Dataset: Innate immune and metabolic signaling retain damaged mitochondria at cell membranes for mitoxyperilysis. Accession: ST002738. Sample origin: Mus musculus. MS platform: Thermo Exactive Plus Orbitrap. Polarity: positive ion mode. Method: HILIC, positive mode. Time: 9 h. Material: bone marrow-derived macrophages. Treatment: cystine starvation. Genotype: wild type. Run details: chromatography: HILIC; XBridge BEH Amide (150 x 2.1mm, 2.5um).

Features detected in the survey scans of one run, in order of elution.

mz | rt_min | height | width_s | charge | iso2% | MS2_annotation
748.1548 | 16.26 | 7.8e6 | 11 | 2 | - |
423.2126 | 16.26 | 7.1e6 | 11 | 1 | - |
796.1926 | 16.26 | 6.8e6 | 7 | 2 | - |
755.1905 | 16.26 | 6.4e6 | 7 | 2 | - |
714.1900 | 16.26 | 5.8e6 | 7 | 2 | - |
543.6518 | 16.26 | 5.5e6 | 7 | - | - |
878.1951 | 16.26 | 4.5e6 | 9 | 2 | - |
584.1509 | 16.26 | 4.3e6 | 7 | 1 | - |
673.1894 | 16.26 | 3.6e6 | 7 | 2 | - |
809.0514 | 16.33 | 4.3e6 | 20 | - | - |
768.0493 | 16.33 | 3.5e6 | 11 | - | - |
254.9823 | 16.37 | 4.4e6 | 190 | - | - |
720.0130 | 16.52 | 7.1e6 | 38 | - | - |
802.5172 | 16.52 | 4.3e6 | 43 | - | - |
515.0071 | 16.56 | 2.0e8 | 172 | 1 | - |
433.0037 | 16.56 | 2.0e8 | 178 | - | - |
597.0097 | 16.56 | 1.1e8 | 172 | 1 | 4 |
679.0110 | 16.56 | 8.8e7 | 169 | - | - |
761.0135 | 16.56 | 6.5e7 | 165 | 1 | 5 |
802.0156 | 16.56 | 1.2e7 | 38 | - | - |
884.5199 | 16.56 | 4.2e6 | 38 | 2 | - |
843.0160 | 16.60 | 5.6e7 | 45 | - | - |
884.0181 | 16.60 | 9.0e6 | 38 | 1 | 1 |
434.0071 | 16.71 | 2.2e7 | 178 | 1 | - |
680.0145 | 16.71 | 1.5e7 | 169 | 1 | - | C19H15FN7O18S+
843.5177 | 16.71 | 4.6e6 | 38 | - | - |
844.0194 | 16.75 | 1.2e7 | 92 | 1 | - |
317.9961 | 16.75 | 9.9e6 | 11 | - | - |
153.9908 | 16.75 | 7.2e6 | 11 | - | - |
564.0050 | 16.75 | 6.8e6 | 11 | 1 | - |
517.0118 | 16.75 | 5.6e6 | 169 | - | - |
482.0025 | 16.75 | 5.6e6 | 11 | 1 | - |
235.9935 | 16.75 | 4.2e6 | 11 | - | - |
646.0075 | 16.75 | 3.5e6 | 11 | 1 | - |
298.0241 | 16.94 | 2.0e7 | 13 | 1 | - |
544.0338 | 16.94 | 8.6e6 | 11 | 1 | - |
462.0302 | 16.94 | 6.7e6 | 9 | 1 | - |
626.0354 | 16.94 | 4.6e6 | 13 | 1 | - |
708.0377 | 16.94 | 3.4e6 | 13 | 1 | - |
380.0270 | 16.94 | 3.4e6 | 9 | 1 | - |
134.0187 | 16.98 | 1.4e7 | 16 | 1 | - |
176.0405 | 17.05 | 1.6e8 | 11 | 1 | - |
136.0481 | 17.05 | 1.5e8 | 11 | 1 | - |
154.0586 | 17.05 | 1.5e8 | 11 | 1 | - |
340.0459 | 17.05 | 7.9e7 | 11 | 1 | 1 |
586.0550 | 17.05 | 4.5e7 | 11 | 1 | 3 |
504.0524 | 17.05 | 3.9e7 | 11 | 1 | 2 |
258.0432 | 17.05 | 3.5e7 | 11 | 1 | 1 |
132.0767 | 17.05 | 3.4e7 | 9 | 1 | - |
422.0490 | 17.05 | 3.2e7 | 11 | 1 | 2 |
668.0576 | 17.05 | 2.2e7 | 11 | 1 | 4 |
750.0587 | 17.05 | 1.7e7 | 11 | 1 | 5 |
411.0942 | 17.05 | 1.5e7 | 11 | 1 | - |
329.0911 | 17.05 | 1.3e7 | 11 | 1 | - |
832.0629 | 17.05 | 1.2e7 | 11 | 1 | 6 |
575.1002 | 17.05 | 9.6e6 | 9 | 1 | - |
657.1028 | 17.05 | 9.4e6 | 9 | 1 | - |
307.1093 | 17.05 | 7.1e6 | 11 | 1 | - |
493.0976 | 17.05 | 6.7e6 | 9 | 1 | - |
739.1054 | 17.05 | 3.9e6 | 9 | 1 | - |
755.5361 | 17.05 | 3.5e6 | 13 | 1 | - |
796.5381 | 17.05 | 3.4e6 | 13 | 1 | - |
482.1427 | 17.05 | 3.3e6 | 9 | - | - |
878.5407 | 17.09 | 4.1e6 | 13 | 1 | - |
184.0944 | 17.16 | 1.9e7 | 11 | - | - |
843.5177 | 17.24 | 3.8e6 | 45 | - | - |
164.0292 | 17.31 | 2.2e7 | 18 | 1 | 1 |
328.0346 | 17.31 | 2.1e7 | 18 | 1 | 1 |
574.0436 | 17.31 | 8.4e6 | 18 | 1 | 5 |
492.0411 | 17.31 | 7.0e6 | 18 | 1 | - |
410.0377 | 17.31 | 5.0e6 | 18 | 1 | - |
656.0462 | 17.31 | 4.6e6 | 18 | 1 | 6 |
738.0488 | 17.31 | 3.4e6 | 18 | 1 | - |
406.1310 | 17.39 | 6.4e7 | 11 | 1 | 2 | Gal.beta.1-4GlcNAc, C14H25NO11 [M+Na]+
298.0241 | 17.42 | 1.5e7 | 11 | 1 | - |
134.0187 | 17.42 | 1.0e7 | 11 | - | - |
544.0338 | 17.42 | 8.5e6 | 11 | 1 | - |
462.0303 | 17.42 | 6.7e6 | 11 | 1 | - |
626.0353 | 17.42 | 4.0e6 | 11 | 1 | - |
380.0270 | 17.42 | 3.7e6 | 11 | 1 | - |
530.0181 | 17.46 | 1.5e7 | 13 | 1 | 3 |
448.0146 | 17.46 | 1.1e7 | 13 | 1 | 3 |
612.0196 | 17.46 | 8.3e6 | 13 | 1 | 4 |
694.0221 | 17.46 | 7.3e6 | 13 | 1 | 3 |
776.0247 | 17.46 | 5.0e6 | 13 | 1 | 7 |
858.0273 | 17.46 | 3.8e6 | 13 | 1 | 5 |
284.0086 | 17.50 | 3.3e7 | 13 | 1 | 1 |
120.0031 | 17.50 | 1.5e7 | 13 | 1 | - |
366.0114 | 17.50 | 5.0e6 | 13 | 1 | - |
374.0358 | 17.61 | 5.9e6 | 11 | 1 | - |
352.0540 | 17.61 | 4.9e6 | 11 | - | - |
456.0392 | 17.61 | 4.0e6 | 11 | - | - |
214.0060 | 17.65 | 5.8e6 | 9 | - | - |
296.0085 | 17.65 | 4.8e6 | 9 | 1 | - |
192.0241 | 17.65 | 3.4e6 | 9 | - | - |
104.1069 | 17.72 | 3.4e8 | 11 | 1 | - |
362.0941 | 17.72 | 4.8e7 | 11 | 1 | 1 |
105.1102 | 17.72 | 1.9e7 | 11 | - | - |
537.1944 | 17.72 | 1.5e7 | 9 | - | - | C16H40N2NaO12P2+
526.1007 | 17.72 | 1.1e7 | 11 | 1 | - |
